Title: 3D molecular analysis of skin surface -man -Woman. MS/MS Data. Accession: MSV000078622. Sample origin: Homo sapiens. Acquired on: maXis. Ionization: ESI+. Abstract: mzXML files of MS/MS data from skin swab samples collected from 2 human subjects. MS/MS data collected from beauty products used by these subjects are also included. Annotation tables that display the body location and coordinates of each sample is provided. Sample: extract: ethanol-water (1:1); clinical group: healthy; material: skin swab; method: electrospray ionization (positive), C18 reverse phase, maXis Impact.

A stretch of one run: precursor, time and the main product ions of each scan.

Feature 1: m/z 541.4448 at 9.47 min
{"peaks": [[541.4445, 100.0], [270.9790, 11.7], [135.0008, 9.4], [539.4051, 9.2], [538.6026, 7.7], [539.6084, 7.7], [287.9819, 7.1], [538.6582, 6.7], [389.0909, 5.8], [475.9578, 5.7]]}

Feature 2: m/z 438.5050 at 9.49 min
{"peaks": [[438.5008, 100.0], [243.2924, 13.4], [384.2610, 12.6], [242.2880, 11.2], [382.3013, 10.9], [183.7933, 10.4], [299.9605, 9.2], [331.7464, 9.0], [135.0082, 8.5], [206.8941, 8.0]]}

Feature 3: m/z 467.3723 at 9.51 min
{"peaks": [[467.3688, 100.0], [265.9647, 3.7], [295.6808, 2.5], [354.9930, 2.5], [247.0381, 2.2], [455.6924, 2.2], [333.9568, 2.2], [262.9444, 2.0], [134.9987, 1.9], [330.9886, 1.9]]}

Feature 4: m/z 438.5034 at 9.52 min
{"peaks": [[438.4994, 100.0], [436.5081, 10.5], [227.0142, 10.1], [350.7016, 10.1], [198.2216, 9.2], [298.3560, 9.1], [242.2852, 8.7], [303.0908, 8.5], [135.0033, 8.3], [270.3135, 8.3]]}

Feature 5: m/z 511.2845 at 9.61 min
{"peaks": [[142.9379, 100.0], [508.5798, 32.9], [509.5787, 26.4], [270.3146, 22.9], [511.2827, 19.5], [103.0533, 17.5], [309.9795, 16.8], [507.8148, 16.8], [508.5343, 15.4], [240.2637, 15.1]]}

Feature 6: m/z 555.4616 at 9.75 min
{"peaks": [[555.4574, 100.0], [552.3574, 8.5], [553.3099, 8.4], [531.1397, 8.0], [553.4447, 7.3], [553.6307, 6.9], [309.9886, 6.6], [314.9989, 6.6], [265.9669, 6.4], [552.3234, 6.4]]}

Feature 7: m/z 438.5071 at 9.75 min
{"peaks": [[438.5014, 100.0], [242.2836, 9.8], [238.7325, 4.4], [176.1075, 4.4], [186.2236, 3.9], [240.2601, 3.7], [298.3560, 3.7], [234.1395, 3.5], [268.2925, 3.5], [135.0009, 3.2]]}

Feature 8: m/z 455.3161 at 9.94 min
{"peaks": [[455.3172, 100.0], [453.5226, 38.5], [452.5150, 37.5], [453.2048, 35.7], [135.0036, 24.9], [311.1931, 22.1], [452.3201, 21.6], [393.3530, 21.1], [257.1077, 20.7], [181.9445, 19.7]]}

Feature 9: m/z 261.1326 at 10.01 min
{"peaks": [[261.1292, 100.0], [107.9695, 37.8]]}

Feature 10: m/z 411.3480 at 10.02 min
{"peaks": [[411.3427, 100.0], [409.3297, 12.2], [391.9689, 7.1], [346.1074, 6.9], [386.1046, 6.9], [355.0125, 6.5], [289.0529, 5.9], [393.3530, 5.2], [141.9774, 4.8], [363.9130, 4.6]]}

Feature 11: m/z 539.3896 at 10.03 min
{"peaks": [[539.3892, 100.0], [265.9588, 30.2], [471.1455, 26.6], [498.3167, 24.6], [135.0036, 22.1], [243.9455, 22.1], [537.3277, 20.6], [537.4523, 20.6], [537.5768, 20.1], [411.3389, 19.1]]}

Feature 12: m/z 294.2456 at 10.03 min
{"peaks": [[160.1328, 100.0], [294.2439, 26.2], [102.0920, 15.7], [151.1140, 13.9], [264.1371, 13.6], [94.0644, 10.8], [226.9517, 10.5], [158.9660, 9.9], [161.1328, 8.6], [101.0671, 1.5]]}

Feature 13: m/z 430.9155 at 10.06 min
{"peaks": [[226.9524, 100.0], [226.9909, 25.7], [397.2507, 23.9], [275.9290, 18.6], [429.2447, 17.7], [326.8714, 16.4], [119.0334, 15.9], [429.3108, 14.6], [227.2518, 14.2], [393.2902, 12.8]]}

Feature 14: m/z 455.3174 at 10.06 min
{"peaks": [[455.3144, 100.0], [255.1461, 35.7], [401.2191, 26.4], [287.1109, 22.3], [321.8679, 18.7], [286.2854, 17.6], [452.5217, 17.1], [413.2748, 16.6], [196.0428, 16.1], [318.8616, 15.5]]}

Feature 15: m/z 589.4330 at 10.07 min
{"peaks": [[589.4319, 100.0], [424.2742, 73.3], [255.2711, 60.4], [453.2944, 53.5], [424.7679, 47.8], [453.8032, 44.8], [215.1458, 39.2], [319.2400, 38.8], [371.3655, 37.9], [383.0143, 34.1]]}

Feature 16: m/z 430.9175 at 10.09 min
{"peaks": [[226.9535, 100.0], [311.2914, 30.7], [227.9545, 28.9], [157.0947, 26.5], [428.3747, 26.5], [360.2322, 25.3], [278.1413, 21.7], [145.9938, 20.5], [251.9990, 20.5], [429.3284, 20.5]]}

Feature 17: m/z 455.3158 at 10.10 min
{"peaks": [[455.3174, 100.0], [452.5243, 14.9], [419.2592, 13.2], [401.2074, 12.4], [453.7921, 12.0], [311.1790, 11.5], [362.9152, 11.2], [255.1553, 10.2], [314.2266, 10.2], [289.7401, 9.8]]}

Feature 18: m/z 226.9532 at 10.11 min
{"peaks": [[158.9662, 100.0], [156.9549, 79.5], [211.1202, 74.0], [214.0188, 71.2], [225.1024, 68.5], [126.9644, 61.6], [147.1139, 61.6], [120.0776, 58.9], [185.1057, 58.9], [197.1166, 45.2]]}

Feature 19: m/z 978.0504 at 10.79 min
{"peaks": [[730.9271, 100.0], [751.5753, 84.4], [384.7195, 25.0], [423.2888, 16.7], [361.1373, 15.6], [258.9471, 13.5], [120.0173, 12.5], [612.4276, 12.5]]}
